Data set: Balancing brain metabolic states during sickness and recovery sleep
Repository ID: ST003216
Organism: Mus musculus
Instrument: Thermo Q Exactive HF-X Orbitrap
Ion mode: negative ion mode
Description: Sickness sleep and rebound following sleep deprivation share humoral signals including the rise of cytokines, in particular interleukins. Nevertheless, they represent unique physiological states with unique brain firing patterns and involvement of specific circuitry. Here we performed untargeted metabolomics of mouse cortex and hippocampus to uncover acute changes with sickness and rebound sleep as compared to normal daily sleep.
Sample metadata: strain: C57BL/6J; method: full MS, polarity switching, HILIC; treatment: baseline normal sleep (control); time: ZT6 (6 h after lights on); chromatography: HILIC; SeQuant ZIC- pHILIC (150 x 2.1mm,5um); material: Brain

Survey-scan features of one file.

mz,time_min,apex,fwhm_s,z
300.901,9.16,3.9e5,19,-
282.890,9.18,3.4e6,18,-
224.920,9.18,4.9e5,16,-
224.928,9.18,2.1e5,16,-
404.874,9.18,2.0e5,9,-
162.889,9.18,1.5e5,16,-
370.040,9.18,1.4e5,19,-
102.957,9.18,1.4e5,31,-
184.938,9.20,2.7e6,7,-
248.920,9.20,7.0e5,15,-
330.902,9.20,4.4e5,12,-
283.890,9.20,3.6e5,15,-
326.888,9.20,2.2e5,15,-
194.879,9.20,2.1e5,15,-
256.881,9.20,1.8e5,17,-
162.952,9.20,1.5e5,9,-
244.938,9.21,4.0e6,11,-
138.020,9.21,3.7e6,7,-
129.092,9.21,2.5e6,12,-
73.029,9.21,2.0e6,9,-
346.861,9.21,1.4e6,10,-
364.872,9.21,4.7e5,12,-
394.873,9.21,4.2e5,10,-
287.894,9.21,3.9e5,10,1
181.900,9.21,3.8e5,16,-
78.964,9.21,2.2e5,6,-
389.872,9.21,2.1e5,10,-
206.910,9.21,1.8e5,14,-
178.905,9.21,1.6e5,16,-
322.848,9.21,1.5e5,11,-
350.866,9.23,3.4e6,8,1
292.062,9.23,1.7e6,18,1
312.891,9.23,9.4e5,10,-
390.868,9.23,6.6e5,10,-
268.884,9.23,6.6e5,10,-
76.970,9.23,6.4e5,9,-
244.905,9.23,5.3e5,14,-
348.902,9.23,4.8e5,10,-
362.866,9.23,4.6e5,11,-
428.843,9.23,4.2e5,10,-
454.840,9.23,3.6e5,9,-
410.833,9.23,2.8e5,8,-
424.839,9.23,2.6e5,11,-
288.892,9.23,2.3e5,11,-
247.923,9.23,2.1e5,15,-
488.810,9.23,1.9e5,8,-
171.025,9.23,1.5e5,11,-
374.044,9.23,1.5e5,14,-
492.815,9.23,1.5e5,7,-
372.858,9.23,1.4e5,8,-
372.848,9.23,1.4e5,10,-
334.906,9.23,1.4e5,8,-
308.877,9.25,4.4e5,14,-
328.851,9.25,2.6e5,9,-
311.895,9.25,2.6e5,10,-
406.828,9.25,1.9e5,10,-
468.846,9.25,1.7e5,14,-
450.835,9.25,1.6e5,10,-
368.843,9.25,1.3e5,11,-
266.920,9.27,8.3e5,14,-
278.920,9.27,2.7e5,32,-
178.951,9.27,2.6e5,18,-
200.912,9.27,2.4e5,15,-
347.861,9.27,1.6e5,10,-
393.877,9.27,1.6e5,9,-
476.822,9.27,1.6e5,11,-
162.959,9.29,4.1e5,7,-
91.050,9.29,3.3e5,4,-
162.939,9.29,2.7e5,10,-
256.939,9.29,2.5e5,17,-
162.961,9.29,2.5e5,6,-
386.864,9.29,2.0e5,16,-
350.878,9.29,1.7e5,12,-
408.869,9.29,1.5e5,11,-
348.890,9.29,1.5e5,15,-
182.898,9.29,1.4e5,12,-
329.905,9.29,1.4e5,11,-
84.009,9.31,1.6e6,20,-
174.041,9.31,8.8e5,6,-
223.923,9.31,7.4e5,17,-
140.941,9.31,5.3e5,27,-
325.901,9.31,2.8e5,18,-
205.912,9.31,2.7e5,15,-
284.887,9.31,2.7e5,16,-
304.905,9.31,2.5e5,15,-
288.903,9.31,1.9e5,17,-
425.039,9.31,1.9e5,15,-
308.886,9.31,1.6e5,14,-
298.895,9.33,7.0e5,20,-
360.867,9.33,4.9e5,8,1
178.073,9.33,3.8e5,8,-
80.969,9.33,3.1e5,10,-
262.916,9.33,2.5e5,20,-
178.046,9.33,1.5e5,6,-
342.857,9.33,1.4e5,17,-
260.036,9.35,6.2e5,9,-
215.032,9.35,1.6e5,9,-
133.061,9.37,2.2e6,9,-
177.051,9.37,2.2e6,8,-
174.041,9.37,1.1e6,6,1
91.050,9.37,8.1e5,7,-
136.043,9.37,3.4e5,9,-
118.033,9.37,3.2e5,8,-
179.051,9.37,2.8e5,10,-
282.018,9.37,2.1e5,8,-
115.050,9.37,2.1e5,8,-
160.043,9.37,1.8e5,11,-
143.108,9.38,3.4e6,15,-
219.175,9.38,3.1e6,48,-
156.946,9.38,1.6e6,16,-
108.042,9.38,1.2e6,10,-
92.047,9.38,8.9e5,8,-
89.024,9.38,8.7e5,9,-
76.970,9.38,6.1e5,16,-
262.926,9.38,4.4e5,16,-
119.017,9.38,3.3e5,8,-
136.037,9.38,3.2e5,9,-
241.004,9.38,2.9e5,8,-
320.003,9.38,1.7e5,7,-
339.906,9.38,1.6e5,17,-
73.029,9.40,2.0e6,12,-
178.058,9.40,5.1e5,9,-
178.059,9.40,3.0e5,10,-
159.022,9.40,2.3e5,8,-
94.990,9.40,2.3e5,14,-
322.892,9.40,2.0e5,18,-
77.028,9.40,1.8e5,9,-
400.870,9.40,1.7e5,15,-
200.036,9.40,1.5e5,9,-
172.958,9.42,8.9e5,6,-
152.035,9.42,5.6e5,279,-
80.965,9.42,1.4e5,12,-
107.934,9.42,1.3e5,205,-
143.108,9.46,3.4e6,5,-
340.903,9.46,6.7e5,20,-
418.880,9.46,2.1e5,17,-
110.985,9.46,2.1e5,24,-
315.906,9.46,1.5e5,23,-
296.896,9.48,1.1e6,32,-
410.894,9.48,3.7e5,27,1
238.926,9.48,3.4e5,32,-
160.949,9.48,3.1e5,41,-
297.895,9.48,1.6e5,32,-
135.945,9.50,6.9e5,6,-
333.917,9.50,1.8e5,30,-
93.001,9.52,7.9e5,218,-
218.919,9.52,2.3e5,27,-
392.884,9.52,2.0e5,27,-
374.873,9.52,1.7e5,31,1
194.906,9.54,3.3e6,28,-
272.883,9.54,6.9e5,31,-
254.940,9.54,6.4e5,32,-
195.906,9.54,4.8e5,33,-
192.911,9.54,1.6e5,32,-
273.883,9.54,1.4e5,28,-
115.040,9.55,9.0e5,25,-
237.929,9.55,5.0e5,32,1
198.954,9.55,4.1e5,35,-
361.971,9.55,1.7e5,13,-
257.925,9.55,1.4e5,34,-
197.958,9.55,1.4e5,32,-
332.917,9.57,1.1e6,31,-
343.057,9.57,9.4e5,19,1
276.931,9.57,3.6e5,32,-
258.921,9.59,4.7e5,34,-
250.878,9.59,1.4e5,31,-
200.953,9.61,1.5e5,36,-
298.913,9.61,1.4e5,30,-
117.019,9.63,1.3e6,13,1
154.947,9.63,3.7e5,31,-
138.020,9.65,3.8e6,13,-
172.958,9.65,2.3e6,18,-
89.024,9.65,1.1e6,13,-
135.945,9.65,7.5e5,13,-
336.898,9.65,7.1e5,31,1
335.902,9.65,2.0e5,31,-
396.865,9.65,1.9e5,32,-
134.973,9.65,1.6e5,28,-
278.930,9.65,1.4e5,39,-
144.975,9.65,1.4e5,38,-
129.092,9.67,2.5e6,10,-
356.908,9.67,2.9e5,34,-
168.050,9.67,2.2e5,37,-
138.020,9.71,3.8e6,13,-
143.108,9.71,3.3e6,23,-
76.970,9.71,6.4e5,28,-
105.970,9.71,5.4e5,23,-
183.947,9.71,3.6e5,23,-
80.965,9.71,1.8e5,27,-
246.033,9.72,2.4e5,10,1
351.004,9.72,1.9e5,9,-
329.013,9.74,2.2e5,10,-
428.981,9.74,1.5e5,11,-
269.013,9.76,1.1e6,9,-
249.026,9.76,1.1e6,9,-
172.025,9.76,6.9e5,9,-
246.027,9.76,6.1e5,9,-
124.019,9.76,3.7e5,9,-
444.977,9.76,1.5e5,10,-
129.092,9.78,2.4e6,10,-
